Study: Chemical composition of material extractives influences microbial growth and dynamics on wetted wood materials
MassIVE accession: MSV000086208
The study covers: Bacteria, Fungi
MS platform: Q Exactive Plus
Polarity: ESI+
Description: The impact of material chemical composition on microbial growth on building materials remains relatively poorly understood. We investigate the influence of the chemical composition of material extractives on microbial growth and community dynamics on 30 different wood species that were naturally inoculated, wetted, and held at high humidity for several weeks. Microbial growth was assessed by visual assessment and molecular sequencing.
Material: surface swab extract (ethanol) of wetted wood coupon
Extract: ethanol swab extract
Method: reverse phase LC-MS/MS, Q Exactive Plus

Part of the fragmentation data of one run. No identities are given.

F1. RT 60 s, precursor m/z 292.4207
strong (>30%): 214.9173
medium (5-30%): 84.9596 157.0835 158.9277 176.8997 186.9224 228.9864 232.8898 232.9263
weak (<5%): 194.8947 198.9393 204.8952 214.9381 229.1111

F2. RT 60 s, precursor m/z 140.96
strong (>30%): 82.0137
medium (5-30%): 83.0143 97.9687 100.0241 113.9635
weak (<5%): 56.9423 56.9648 72.9368 95.0854 96.9719 98.9610 108.9614

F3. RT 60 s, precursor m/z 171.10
strong (>30%): 84.9596 88.9525 112.0061
medium (5-30%): 71.9519 84.0113 109.9585 111.0095 125.9861 130.0079 130.0169 130.9664 171.0991
weak (<5%): 78.9971 110.0085

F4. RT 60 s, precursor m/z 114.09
strong (>30%): 72.9370 82.0136 114.0912
medium (5-30%): 53.0188 56.9650 62.0239 69.0698 71.0290 79.0541 84.9595
weak (<5%): 70.0123 78.0367 96.0805 97.0644

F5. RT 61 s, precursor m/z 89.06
strong (>30%): 56.9650
medium (5-30%): 60.9578 61.0075 70.0126 70.9804 72.0807
weak (<5%): 58.9610 61.0286 70.0651 71.9402 71.9519 72.0442 79.0178 82.0140

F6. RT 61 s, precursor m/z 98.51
strong (>30%): 56.9650 61.0074 70.0125
medium (5-30%): 79.0177
weak (<5%): 70.9804 72.9371 77.0202 77.9985 81.0697 86.0256 88.0230

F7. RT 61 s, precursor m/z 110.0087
strong (>30%): 56.9650 61.0074 70.0125 79.0177
medium (5-30%): 72.9371
weak (<5%): 67.0543 68.9821 70.9805 77.0203 77.9987 86.0255 87.0039 88.0039 88.0231

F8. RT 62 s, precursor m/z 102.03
strong (>30%): 56.9650 61.0075 70.0126 84.9596
medium (5-30%): 60.9578 79.0178
weak (<5%): 70.9804 71.0291 72.0091 74.0964 77.0202 82.0135 84.0113 86.0257

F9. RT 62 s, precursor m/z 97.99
strong (>30%): 56.9650
medium (5-30%): 70.0126 72.9371 77.9987 87.0041 90.9477
weak (<5%): 60.9864 61.0071 70.9804 71.9401 78.9968 79.0177 81.0699 82.9964

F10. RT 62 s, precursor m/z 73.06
strong (>30%): 56.0498 56.9650
medium (5-30%): 55.0546 59.5211

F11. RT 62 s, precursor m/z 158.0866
strong (>30%): 78.9969 106.9918
medium (5-30%): 56.9650 60.9866 95.9734 96.9612 96.9717 97.0076 99.9349 111.9681 112.9665 121.0074 140.9614 158.0857

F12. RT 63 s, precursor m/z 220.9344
strong (>30%): 90.9765 130.0078
medium (5-30%): 78.9969 84.9595 131.0113 162.9489 203.0591
weak (<5%): 60.9865 102.0131 148.0184 150.9818 161.0126 202.9704 203.0757

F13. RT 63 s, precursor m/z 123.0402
strong (>30%): 56.9650 61.0075 70.0126 79.0178
medium (5-30%): 68.9822 77.0203 82.0137 86.9927
weak (<5%): 69.9829 70.9805 86.0256 87.9934 88.0230 100.0242

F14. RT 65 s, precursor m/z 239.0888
strong (>30%): 239.0885
medium (5-30%): 84.9593 90.9764 105.0335 163.0748
weak (<5%): 50.9418 59.0492 67.0347 88.9813 101.0973 155.9226 171.0990

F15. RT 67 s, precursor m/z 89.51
strong (>30%): 56.9650 72.0808
medium (5-30%): 61.0075 70.0126 79.0178
weak (<5%): 60.9579 61.0286 70.9805 72.0442 84.9596

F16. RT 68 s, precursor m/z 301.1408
strong (>30%): 167.0703 218.9100 301.1397
medium (5-30%): 84.9596 164.9211 190.9439 214.9173 218.9386 219.8980 227.0704 233.0495 236.9198 236.9479 245.0787

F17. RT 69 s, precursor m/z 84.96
strong (>30%): 56.9650 68.0495 84.9596
medium (5-30%): 67.0542 70.9803
weak (<5%): 52.0234

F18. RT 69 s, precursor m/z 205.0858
strong (>30%): 85.0283 96.9608 113.9633 128.9507 145.9297 149.0231 163.9402
medium (5-30%): 55.9346 73.9448 114.9713 117.9347 133.0075 135.9454 141.9584

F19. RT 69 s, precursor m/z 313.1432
strong (>30%): 91.0541 149.0232 230.8895
medium (5-30%): 84.9594 174.8998 202.8947 220.9055 248.9003
weak (<5%): 65.0385 92.0574 192.9109 229.8936

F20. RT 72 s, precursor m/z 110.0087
strong (>30%): 56.9651 61.0075 70.0126 72.9371 77.9987 79.0178 87.0040
medium (5-30%): 67.0543 68.9936 77.0203 78.9989 86.0255 88.0043 90.9477

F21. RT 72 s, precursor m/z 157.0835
strong (>30%): 157.0833
medium (5-30%): 56.9648 78.9969 95.9732 106.9918 111.9683 115.9639
weak (<5%): 58.0651 60.9864 74.9373 93.0698 97.0073 98.9755 110.0712

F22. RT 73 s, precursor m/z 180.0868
strong (>30%): 95.9732 111.9681 139.9630
medium (5-30%): 56.9650 69.0333 70.9415 84.9595 85.0281 99.9688 105.0333 113.9634 127.0387 147.0437 180.0889

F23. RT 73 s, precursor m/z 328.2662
strong (>30%): 75.0259 98.9841
medium (5-30%): 190.8712 208.8826 218.8676 245.8939 246.8624 263.9054 286.2199
weak (<5%): 197.8381 202.8070 252.2031 287.7932 316.1568

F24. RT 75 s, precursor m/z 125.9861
strong (>30%): 69.0335 81.0698 84.9596
medium (5-30%): 67.9348 78.9969 79.0541 80.9926 81.0333 85.9453 89.9397 108.9613 109.0285 109.0645 109.1007

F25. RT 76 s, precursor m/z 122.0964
strong (>30%): 56.9649 61.0074 70.0125 79.0177 122.0961
medium (5-30%): 77.0202 79.0543 81.0695 82.0133 86.0253 95.0491 104.0082
weak (<5%): 84.9597 95.0601

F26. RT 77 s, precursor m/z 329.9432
strong (>30%): 91.0542 98.9840 149.0230
medium (5-30%): 69.0336 75.0259 82.8699 85.0281 97.0283 98.8996 208.9965 234.9523 248.9642 266.9735
weak (<5%): 67.9298

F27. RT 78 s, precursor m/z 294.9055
strong (>30%): 115.0391 157.0492 294.9057
medium (5-30%): 129.0183 158.0527 186.9685 203.0525 276.8954
weak (<5%): 74.8892 109.9146 133.0494 174.9685 187.0176

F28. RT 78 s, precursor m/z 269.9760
strong (>30%): 131.0013 177.0068
medium (5-30%): 149.0121 156.9743 174.9840 179.9908 228.9580 234.9375 252.9491
weak (<5%): 58.9658 99.0439 181.8156 239.9402

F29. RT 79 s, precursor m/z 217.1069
strong (>30%): 85.0283 111.0439 155.0701 173.0807 217.1066
medium (5-30%): 69.0699 83.0491 89.0596 101.0596 111.1168 131.0015 174.0839 177.0065 199.0966

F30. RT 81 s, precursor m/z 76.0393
strong (>30%): 58.0289 76.0392
medium (5-30%): 56.9649 57.0337 57.1572
weak (<5%): 59.8710

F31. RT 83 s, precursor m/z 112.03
strong (>30%): 66.0045 75.0096 84.0149
medium (5-30%): 56.9650 56.9994 61.0076 67.0543 82.0175 89.0018 91.0228
weak (<5%): 70.0126 78.9988 88.0040 95.0854

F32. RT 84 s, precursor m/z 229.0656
strong (>30%): 187.9768 209.0600
medium (5-30%): 85.0282 96.9610 113.9634 135.0232 137.0188 145.9292 146.9742 157.9657 163.9401 164.9848 198.9680 205.9875

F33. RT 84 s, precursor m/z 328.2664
strong (>30%): 75.0260 98.9840 206.9948
medium (5-30%): 93.0365 205.9872 207.9970 208.9957 286.2198
weak (<5%): 85.0283 117.0729 147.0314 191.0382 213.0260 220.9948

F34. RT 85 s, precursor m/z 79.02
strong (>30%): 63.9978 79.0211
medium (5-30%): 61.0108
weak (<5%): 56.9650 62.0186 62.9900

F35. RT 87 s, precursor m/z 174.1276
strong (>30%): 174.1273
medium (5-30%): 67.0541 83.0489 95.0854 109.1010 113.9399 113.9635 126.9556 130.9662 132.0036 132.9587 137.0188 155.0702 155.9737

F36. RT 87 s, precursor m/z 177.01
strong (>30%): 149.0230
medium (5-30%): 96.9608 117.9345 128.9505 131.0013 150.0264
weak (<5%): 55.9346 111.0201 113.9635 114.9712 115.9791 135.9452 158.9606 159.0774

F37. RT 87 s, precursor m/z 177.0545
strong (>30%): 149.0230
medium (5-30%): 96.9608 111.0201 113.9635 114.9711 117.9346 128.9504 131.0013 135.9449 150.0264
weak (<5%): 55.9346 75.0259 115.9791 131.9741

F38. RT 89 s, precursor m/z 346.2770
strong (>30%): 75.0260 286.2195
medium (5-30%): 93.0366 117.0730 287.2213 304.2297
weak (<5%): 89.0416 98.9844 230.2113 242.2308 260.2416 311.2811 317.3874 343.7827

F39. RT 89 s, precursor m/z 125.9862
strong (>30%): 67.9348 69.0335 79.0539 81.0332 81.0699 84.9597 109.0284 109.1012
medium (5-30%): 56.9649 67.0541 84.9375 89.9397 98.9612 109.0648

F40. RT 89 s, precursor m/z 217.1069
strong (>30%): 111.0440 131.0014 155.0701 173.0807 217.1065
medium (5-30%): 69.0699 83.0490 89.0593 101.0598 111.1164 156.0735 176.9719 177.0068 199.0962

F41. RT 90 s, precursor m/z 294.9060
strong (>30%): 157.0493
medium (5-30%): 115.0387 129.0181 158.0529 294.9044
weak (<5%): 52.9393 77.0092 97.9738 133.0498 143.0585 149.0235 243.0350

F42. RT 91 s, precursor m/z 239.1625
strong (>30%): 105.0334 163.0750
medium (5-30%): 59.0492 127.0386 146.9737 164.9844 177.9924
weak (<5%): 91.0542 109.0284 115.9558 119.0853 133.9667 147.9812 164.0790

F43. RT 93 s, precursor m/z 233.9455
strong (>30%): 155.0701 173.0807 217.1066
medium (5-30%): 111.0439 115.9553 116.9634 133.9658 143.9505 146.9736 161.9610 164.9842 189.0211 192.9793 199.0963

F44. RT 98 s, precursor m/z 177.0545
strong (>30%): 149.0231
medium (5-30%): 96.9608 113.9635 117.9345 128.9505 135.9453 150.0264
weak (<5%): 55.9346 75.0260 89.9396 107.9504 114.9715 118.0318 141.9581

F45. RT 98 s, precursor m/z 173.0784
strong (>30%): 132.0034 173.0786
medium (5-30%): 67.0541 83.9295 85.9452 95.0852 104.0083 109.1010 111.0441 113.9401 113.9635 130.9663 131.9508 155.0700

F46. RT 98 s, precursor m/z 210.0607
strong (>30%): 111.0073 129.0180 139.0024 149.0593
medium (5-30%): 105.0333 126.9697 147.0285 157.0130 172.9768 177.0545 190.9860
weak (<5%): 68.9971 101.0233 128.9859

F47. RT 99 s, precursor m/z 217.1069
strong (>30%): 111.0440 155.0700 173.0807 217.1065
medium (5-30%): 55.0543 69.0700 83.0491 84.9593 101.0598 111.1168 147.9901 156.0735 158.0123 199.0967

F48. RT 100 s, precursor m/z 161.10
strong (>30%): 84.9596 99.9691 113.9635 118.0315 133.0646 143.0337
medium (5-30%): 72.9369 75.0260 92.0526 97.9687 98.9612 114.9561 117.0699 117.9794

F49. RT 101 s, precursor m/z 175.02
strong (>30%): 68.9972 106.9917 111.0077 129.0181 139.0025
medium (5-30%): 78.9971 84.0443 84.9596 115.0752 120.0809 130.0499 130.0861 131.0857 158.0016

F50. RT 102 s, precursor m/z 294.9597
strong (>30%): 157.0494
medium (5-30%): 115.0389 124.9912 129.0180 143.0016 158.0530
weak (<5%): 67.0502 98.9752 111.0070 205.0020 216.7701

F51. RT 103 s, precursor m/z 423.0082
strong (>30%): 98.9752 124.9910 168.9808 186.9912 205.0022
medium (5-30%): 84.9596 126.9701 140.9863 143.0014 191.0210 210.1871 215.0145 230.9808 248.9921

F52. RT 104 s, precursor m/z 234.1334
strong (>30%): 155.0702 173.0806 217.1068
medium (5-30%): 101.0595 111.0439 116.9629 129.0179 139.0025 163.0054 189.0209 199.0966 207.0319
weak (<5%): 83.0491 115.9554

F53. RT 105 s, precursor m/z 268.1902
strong (>30%): 177.0912 195.1013
medium (5-30%): 98.9838 136.0622
weak (<5%): 59.0490 65.0571 86.9317 91.0704

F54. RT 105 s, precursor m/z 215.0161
strong (>30%): 129.9951 215.0160
medium (5-30%): 145.9898 173.9852
weak (<5%): 81.0700 83.0488 95.0857 109.1010 111.0438 113.9636 129.0184 139.0022 141.0003 154.9676

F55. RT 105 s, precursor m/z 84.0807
strong (>30%): 56.0496 67.0542 84.0807
medium (5-30%): 55.0543 69.9586 74.0601 80.0585

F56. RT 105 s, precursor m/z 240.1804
strong (>30%): 59.0493 105.0334 163.0756
medium (5-30%): 91.0545 103.0752 106.0367 149.0595 155.9780 158.0133 164.0787 164.9838 191.9373 202.1895 205.0705

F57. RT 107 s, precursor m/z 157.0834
strong (>30%): 68.9971 111.0077 115.9640 139.0024 157.0835
medium (5-30%): 56.9650 69.0699 74.9374 78.9970 93.0696 97.0648 106.9918 111.9682 140.0058

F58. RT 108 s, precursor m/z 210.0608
strong (>30%): 111.0075 129.0180 139.0024
medium (5-30%): 68.9971 147.0285 157.0130 175.0238
weak (<5%): 112.0108 130.0213 140.0058 149.0598

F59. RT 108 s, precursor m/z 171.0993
strong (>30%): 109.1010 132.0034
medium (5-30%): 67.0542 95.0853 104.0084 111.0442 113.9402 113.9637 122.0193 130.9667 131.9294 131.9509 150.0141 155.0700

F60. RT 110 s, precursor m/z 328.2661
strong (>30%): 75.0261 98.9841 113.9636 181.9897 197.9841
medium (5-30%): 72.9371 130.9794 132.9581 155.9748 158.9741 183.9693 184.9534 202.9636 215.9720

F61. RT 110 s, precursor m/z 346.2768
strong (>30%): 75.0260 286.2189
medium (5-30%): 89.0417 93.0364 117.0728 230.2113 242.2291 304.2294
weak (<5%): 98.9842 197.9599 215.9724 269.9460 287.2205 287.9556

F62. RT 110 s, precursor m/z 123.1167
strong (>30%): 56.9650 61.0074 70.0126 79.0177 95.0490
medium (5-30%): 67.0541 79.0542 81.0698 105.9538 123.1166
weak (<5%): 77.0202 86.0256 95.0856 105.0335

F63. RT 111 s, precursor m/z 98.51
strong (>30%): 56.9651 61.0075 70.0126 72.9370 81.0698
medium (5-30%): 54.0341 71.0492 77.9988 79.0177 79.0541 82.0285 87.0040 88.0042 90.9477

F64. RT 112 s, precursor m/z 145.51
strong (>30%): 100.0756 103.9554 104.0086 122.0191
medium (5-30%): 56.9650 75.0259 82.0650 85.0283 85.9454 99.0441 108.9612 121.9663 126.9712 128.0706

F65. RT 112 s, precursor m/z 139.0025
strong (>30%): 68.9971 111.0075
medium (5-30%): 56.9650 65.0386 83.0490 84.9595 93.0333 93.0698 98.9612 98.9841 111.0439 116.9723
weak (<5%): 121.0282 139.0022

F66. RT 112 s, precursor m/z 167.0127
strong (>30%): 84.9596
medium (5-30%): 56.9649 59.0493 73.0647 105.9629 107.0854 111.0204 120.0807 121.1012 126.9715 137.0598 142.9669 149.0231 149.0448

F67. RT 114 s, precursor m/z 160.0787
strong (>30%): 75.0260 84.9596 113.9636 118.0318 133.0647
medium (5-30%): 72.9371 92.0526 97.9687 98.9612 99.9691 101.0596 114.9663 117.0701 117.9795

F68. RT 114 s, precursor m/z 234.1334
strong (>30%): 155.0703 173.0808 217.1070
medium (5-30%): 83.0492 100.1122 101.0597 111.0441 129.0186 163.0055 189.0206 193.9296 199.0973 207.0318 218.1112

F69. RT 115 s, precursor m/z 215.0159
strong (>30%): 215.0157
medium (5-30%): 77.0387 95.0854 109.1010 113.9634 127.1119 135.1172 136.9310 141.0004 154.9669
weak (<5%): 81.0697 101.0594 111.0439 113.9403

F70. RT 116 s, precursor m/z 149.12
strong (>30%): 59.0493 73.0647 121.0283 132.0034
medium (5-30%): 65.0385 89.9398 93.0333 104.0085 105.0332 108.9041 122.0190 130.9664 131.0490
weak (<5%): 84.9594

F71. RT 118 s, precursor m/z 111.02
strong (>30%): 56.9650 61.0075 70.0126 78.9989 79.0178 79.9964 88.0041 89.0020
medium (5-30%): 68.9972 69.0699 72.9373 77.9985 87.0041 98.9615

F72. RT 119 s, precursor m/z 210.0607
strong (>30%): 111.0076 129.0181 139.0025
medium (5-30%): 147.0288 149.0594 157.0131
weak (<5%): 68.9972 105.0337 130.0216 140.0058 175.0236 177.0545

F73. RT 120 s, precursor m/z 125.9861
strong (>30%): 81.0698 84.9596
medium (5-30%): 67.9349 79.0542 80.9925 81.0334 84.9375 85.0645 85.9454 89.9398 107.0853 109.0283 109.0649 109.1012

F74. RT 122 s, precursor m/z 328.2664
strong (>30%): 75.0261 98.9841
medium (5-30%): 113.9637 158.9737 181.9892 197.9849
weak (<5%): 76.0252 79.1088 89.0173 117.0729 132.9585 184.9525 246.8628 286.2196

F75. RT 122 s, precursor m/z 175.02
strong (>30%): 68.9971 78.9971 106.9918 111.0080 129.0186 133.9288 139.0026 158.0029
medium (5-30%): 94.9655 97.0652 111.0437 113.9638 120.0808 126.9557

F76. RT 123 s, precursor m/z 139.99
strong (>30%): 56.9650 95.0854 98.9612 116.9722
medium (5-30%): 57.9350 68.9972 81.0699 83.0489 84.9596 93.0696 98.9841 108.9616 111.0440 126.9714

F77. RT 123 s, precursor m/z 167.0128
strong (>30%): 84.9596
medium (5-30%): 73.0647 105.9630 111.0205 125.9863 126.9721 142.9670 149.0229
weak (<5%): 59.0492 105.0334 107.0854 108.9613 124.9563 125.9638

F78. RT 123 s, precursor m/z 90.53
strong (>30%): 56.9650
medium (5-30%): 61.0073 65.0386 70.0125 70.9803 72.0807 72.9370
weak (<5%): 60.9373 62.0282 72.0443 79.0177

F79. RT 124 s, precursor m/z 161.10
strong (>30%): 84.9596 113.9636 118.0318 133.0646
medium (5-30%): 72.9371 75.0260 92.0526 97.9688 98.9613 99.9689 101.0597 114.9655 117.0701 117.9792

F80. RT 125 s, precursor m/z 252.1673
strong (>30%): 120.0567 149.0231
medium (5-30%): 59.0494 101.0592 121.0598 163.0753 175.1128 190.1923
weak (<5%): 61.0365

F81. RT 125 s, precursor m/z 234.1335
strong (>30%): 155.0701 173.0807 217.1067
medium (5-30%): 83.0491 100.1118 101.0595 111.0440 163.0053 189.0203 193.9295 199.0965 207.0315 218.1110
weak (<5%): 113.9634

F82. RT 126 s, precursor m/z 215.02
strong (>30%): 109.1010 127.1115 131.9298 133.9297 154.9666 215.0161
medium (5-30%): 77.0385 81.0696 95.0855 111.0444 111.9247 141.0006 172.9755 200.0742

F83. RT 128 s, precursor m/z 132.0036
strong (>30%): 72.9371 113.9636 115.9640
medium (5-30%): 73.0647 75.0260 78.9989 79.9968 87.0439 88.0041 89.0020 90.9477 105.0697 117.9594
weak (<5%): 86.0601

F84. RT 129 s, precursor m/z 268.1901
strong (>30%): 177.0910 195.1015
medium (5-30%): 98.9839 163.0753
weak (<5%): 80.0841 94.0610 130.1466 161.0963

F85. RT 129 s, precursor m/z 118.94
strong (>30%): 91.0542
medium (5-30%): 56.9649 72.9371 75.0261 88.0041 102.0129 115.9644
weak (<5%): 56.9424 58.0653 72.0807 77.0229 90.9475 100.9567 118.9427

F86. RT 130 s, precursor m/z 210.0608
strong (>30%): 111.0077 129.0182 139.0025 149.0599
medium (5-30%): 84.9595 105.0332 147.0291 157.0135
weak (<5%): 59.0492 68.9971 95.0855 128.9508 175.0239 177.0543

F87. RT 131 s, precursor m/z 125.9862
strong (>30%): 81.0699 84.9596 109.1010
medium (5-30%): 67.9348 79.0541 80.9927 81.0335 83.0491 85.9454 89.9398 90.9033 108.9615 109.0284 109.0649

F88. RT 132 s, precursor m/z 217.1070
strong (>30%): 111.0439 155.0700 173.0806 217.1065
medium (5-30%): 69.0699 83.0490 89.0598 101.0596 111.1170 135.9267 156.0735 174.0837 199.0963
weak (<5%): 85.0646

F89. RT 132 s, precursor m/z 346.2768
strong (>30%): 75.0260 286.2189
medium (5-30%): 93.0364 117.0728 242.2300 287.2195 304.2295
weak (<5%): 76.0253 89.0415 107.0523 215.9709 230.2114 305.2332 318.2451

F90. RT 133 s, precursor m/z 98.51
strong (>30%): 56.9650 61.0074 70.0126 81.0698
medium (5-30%): 70.9803 71.0490 72.9371 77.9986 78.9991 79.0179 79.0541 87.0042 88.0042 90.9477

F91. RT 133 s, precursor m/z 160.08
strong (>30%): 113.9636
medium (5-30%): 56.9425 72.9370 75.0260 92.0525 97.9687 118.0317 127.9792 133.0647 141.9585
weak (<5%): 96.9608 114.9661 117.9594 136.0422
